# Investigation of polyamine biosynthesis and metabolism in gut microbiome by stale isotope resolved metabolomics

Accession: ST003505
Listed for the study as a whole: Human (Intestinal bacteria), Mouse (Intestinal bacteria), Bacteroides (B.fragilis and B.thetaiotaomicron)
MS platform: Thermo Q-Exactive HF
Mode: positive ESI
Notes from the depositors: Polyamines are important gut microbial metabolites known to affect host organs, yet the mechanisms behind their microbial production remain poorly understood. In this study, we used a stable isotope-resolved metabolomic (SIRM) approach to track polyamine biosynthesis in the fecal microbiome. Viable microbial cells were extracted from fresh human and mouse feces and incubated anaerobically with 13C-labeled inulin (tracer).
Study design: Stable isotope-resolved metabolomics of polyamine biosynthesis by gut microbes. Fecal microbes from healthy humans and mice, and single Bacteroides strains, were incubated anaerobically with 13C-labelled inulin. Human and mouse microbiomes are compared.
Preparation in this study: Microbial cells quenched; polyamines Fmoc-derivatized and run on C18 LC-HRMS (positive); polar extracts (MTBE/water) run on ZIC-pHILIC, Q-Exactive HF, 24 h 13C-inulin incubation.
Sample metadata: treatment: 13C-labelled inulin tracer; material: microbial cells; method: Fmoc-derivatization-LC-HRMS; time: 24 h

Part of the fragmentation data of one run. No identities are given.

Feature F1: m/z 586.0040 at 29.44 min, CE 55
92.003; 86 | 189.233; 85 | 222.955; 84 | 285.091; 100 |
503.723; 98

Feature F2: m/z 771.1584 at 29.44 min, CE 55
110.122; 85 | 318.328; 100 | 320.324; 93 | 362.672; 85 |
457.191; 88 | 698.774; 88

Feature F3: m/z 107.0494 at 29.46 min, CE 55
59.767; 73 | 64.875; 74 | 75.855; 83 | 77.261; 100 |
77.692; 79 | 89.286; 84 | 97.519; 72

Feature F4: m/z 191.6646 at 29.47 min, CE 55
52.133; 81 | 54.318; 76 | 55.866; 93 | 62.364; 82 |
72.595; 86 | 104.541; 100 | 135.107; 89 | 148.580; 90

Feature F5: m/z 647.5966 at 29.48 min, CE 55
93.047; 76 | 100.960; 80 | 163.176; 72 | 206.895; 82 |
387.288; 100

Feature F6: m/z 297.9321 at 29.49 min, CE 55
52.136; 70 | 55.239; 93 | 77.449; 81 | 146.097; 90 |
146.624; 84 | 230.497; 100

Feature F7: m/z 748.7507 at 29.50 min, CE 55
126.830; 79 | 184.102; 88 | 298.756; 100 | 418.945; 90

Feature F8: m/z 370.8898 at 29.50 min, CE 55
55.237; 67 | 66.163; 79 | 72.650; 72 | 84.325; 70 |
103.050; 74 | 185.633; 85 | 292.576; 87 | 325.559; 100 |
330.034; 85

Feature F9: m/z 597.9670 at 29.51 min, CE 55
72.378; 83 | 79.285; 71 | 95.049; 74 | 151.134; 100

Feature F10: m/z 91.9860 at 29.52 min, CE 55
61.390; 92 | 63.693; 79 | 77.336; 93 | 79.539; 100 |
81.579; 77 | 85.184; 81 | 90.288; 85

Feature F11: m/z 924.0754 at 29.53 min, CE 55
71.998; 96 | 85.877; 83 | 179.029; 98 | 197.133; 79 |
331.682; 100 | 409.384; 86 | 464.234; 88

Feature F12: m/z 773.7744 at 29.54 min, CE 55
66.868; 68 | 103.854; 73 | 114.116; 84 | 120.478; 85 |
129.666; 87 | 162.677; 93 | 169.567; 92 | 304.414; 100 |
448.763; 99

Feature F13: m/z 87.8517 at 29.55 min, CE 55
57.559; 100

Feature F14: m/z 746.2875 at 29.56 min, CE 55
54.990; 73 | 57.924; 74 | 95.070; 90 | 209.244; 76 |
497.447; 100

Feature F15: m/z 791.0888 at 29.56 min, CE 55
70.060; 94 | 87.901; 95 | 250.175; 95 | 280.745; 94 |
289.120; 100 | 324.337; 99

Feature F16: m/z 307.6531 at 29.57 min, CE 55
63.701; 89 | 65.311; 85 | 65.938; 81 | 120.649; 92 |
133.396; 85 | 209.522; 100 | 269.355; 90

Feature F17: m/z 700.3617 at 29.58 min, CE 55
63.486; 75 | 83.038; 82 | 90.568; 75 | 96.304; 100 |
99.434; 80 | 106.612; 91 | 129.754; 79 | 142.687; 100 |
145.581; 69 | 237.817; 72 | 527.118; 88

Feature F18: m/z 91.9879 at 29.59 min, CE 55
56.074; 60 | 59.142; 73 | 59.690; 66 | 62.742; 64 |
65.225; 66 | 68.352; 100 | 79.713; 72 | 86.737; 94

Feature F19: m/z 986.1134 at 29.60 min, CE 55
217.164; 87 | 232.748; 87 | 340.143; 91 | 774.112; 95 |
786.685; 100

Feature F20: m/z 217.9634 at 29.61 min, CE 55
55.317; 80 | 56.272; 100 | 57.148; 85 | 58.523; 87 |
59.135; 69 | 136.711; 83

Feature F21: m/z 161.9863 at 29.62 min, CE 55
66.884; 86 | 79.012; 94 | 80.098; 100 | 88.080; 90

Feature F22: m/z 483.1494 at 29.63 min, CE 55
74.594; 89 | 80.982; 77 | 200.011; 100 | 204.984; 80

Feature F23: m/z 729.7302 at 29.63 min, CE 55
54.727; 68 | 68.278; 69 | 73.949; 76 | 74.680; 79 |
77.187; 73 | 81.429; 69 | 113.928; 83 | 299.481; 90 |
461.596; 87 | 560.832; 100

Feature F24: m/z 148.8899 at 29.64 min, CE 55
51.502; 72 | 58.745; 75 | 59.422; 79 | 59.786; 68 |
60.196; 77 | 63.115; 76 | 67.512; 79 | 91.986; 100 |
93.032; 93 | 103.170; 100 | 106.768; 96

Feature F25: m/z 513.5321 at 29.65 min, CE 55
56.336; 68 | 65.609; 77 | 74.557; 65 | 75.019; 80 |
81.559; 76 | 84.634; 65 | 99.110; 81 | 102.705; 100 |
164.423; 78 | 179.592; 83 | 437.691; 85

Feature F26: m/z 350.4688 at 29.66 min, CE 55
51.483; 60 | 51.816; 63 | 55.231; 83 | 58.330; 66 |
66.032; 77 | 83.414; 77 | 146.770; 100 | 193.574; 83

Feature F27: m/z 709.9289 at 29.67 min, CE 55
81.086; 75 | 199.903; 100 | 365.403; 96 | 386.775; 95

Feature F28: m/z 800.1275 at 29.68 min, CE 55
134.045; 73 | 167.112; 76 | 232.053; 74 | 375.965; 79 |
676.305; 100

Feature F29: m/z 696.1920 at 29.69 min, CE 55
54.065; 68 | 154.802; 70 | 425.437; 78 | 431.292; 85 |
628.408; 100

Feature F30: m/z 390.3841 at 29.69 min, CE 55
62.010; 80 | 78.938; 100 | 111.076; 87 | 279.301; 97

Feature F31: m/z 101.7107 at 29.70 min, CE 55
50.923; 65 | 52.966; 63 | 58.906; 80 | 60.013; 67 |
61.044; 100 | 64.977; 81 | 65.079; 80 | 67.968; 85 |
69.041; 65 | 70.977; 71 | 71.101; 72 | 72.953; 77 |
84.121; 80 | 86.870; 73 | 90.895; 81 | 91.988; 96 |
98.992; 93

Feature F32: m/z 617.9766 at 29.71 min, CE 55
54.380; 71 | 230.127; 97 | 425.575; 100 | 484.483; 92

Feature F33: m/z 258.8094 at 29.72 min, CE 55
84.908; 92 | 159.109; 78 | 175.200; 85 | 185.982; 100 |
229.245; 88

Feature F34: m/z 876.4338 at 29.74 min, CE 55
62.399; 72 | 64.129; 86 | 71.372; 71 | 87.431; 73 |
87.518; 84 | 94.543; 85 | 107.227; 76 | 117.966; 100 |
578.097; 100 | 833.023; 98

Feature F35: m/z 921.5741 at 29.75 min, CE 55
139.041; 85 | 164.198; 79 | 175.186; 83 | 208.951; 84 |
598.159; 88 | 694.101; 100

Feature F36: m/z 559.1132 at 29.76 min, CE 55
63.070; 73 | 293.215; 93 | 336.290; 96 | 491.285; 100

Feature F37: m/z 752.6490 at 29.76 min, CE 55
61.445; 78 | 75.161; 82 | 100.699; 89 | 158.145; 90 |
166.679; 88 | 223.673; 82 | 246.923; 97 | 263.681; 81 |
734.149; 100

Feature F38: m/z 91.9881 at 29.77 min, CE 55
50.082; 73 | 56.387; 100 | 58.773; 92 | 72.442; 94

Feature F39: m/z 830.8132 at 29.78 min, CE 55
73.105; 61 | 103.861; 71 | 217.245; 78 | 259.155; 89 |
422.022; 77 | 525.614; 100 | 642.789; 79

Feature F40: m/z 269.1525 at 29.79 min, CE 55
51.796; 76 | 71.484; 83 | 251.434; 100

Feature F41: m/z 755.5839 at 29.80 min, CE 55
76.882; 84 | 87.027; 82 | 211.958; 92 | 261.148; 100 |
343.706; 88 | 391.064; 100

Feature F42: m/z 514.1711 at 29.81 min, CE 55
60.987; 86 | 69.589; 100 | 75.176; 80 | 94.900; 98 |
434.279; 100

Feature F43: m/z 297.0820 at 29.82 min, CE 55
56.006; 80 | 64.740; 87 | 76.738; 88 | 108.384; 94 |
117.352; 89 | 186.585; 100 | 218.841; 95

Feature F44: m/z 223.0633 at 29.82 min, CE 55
50.801; 89 | 54.571; 80 | 66.518; 96 | 70.412; 97 |
95.523; 94 | 115.898; 95 | 119.147; 100 | 146.961; 97

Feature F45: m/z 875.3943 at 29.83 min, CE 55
97.035; 82 | 173.061; 78 | 259.817; 97 | 535.068; 100 |
724.849; 99 | 840.827; 92

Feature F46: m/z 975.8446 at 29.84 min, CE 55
70.082; 72 | 76.036; 88 | 251.021; 90 | 389.025; 72 |
491.332; 75 | 571.995; 100

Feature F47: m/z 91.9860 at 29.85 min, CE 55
65.122; 100 | 70.293; 94

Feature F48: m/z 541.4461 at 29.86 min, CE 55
66.098; 96 | 357.379; 100 | 398.882; 100 | 497.230; 94

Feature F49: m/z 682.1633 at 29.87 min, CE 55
50.476; 77 | 50.836; 75 | 59.168; 87 | 68.338; 71 |
73.739; 74 | 100.963; 75 | 184.309; 100 | 264.370; 86 |
593.815; 92

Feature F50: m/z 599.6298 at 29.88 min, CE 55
50.786; 81 | 53.717; 82 | 58.670; 80 | 65.523; 81 |
77.820; 99 | 85.177; 100 | 137.935; 91 | 141.594; 90

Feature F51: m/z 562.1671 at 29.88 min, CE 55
56.975; 68 | 66.902; 77 | 143.813; 80 | 157.997; 83 |
169.182; 100 | 313.869; 88 | 419.775; 95
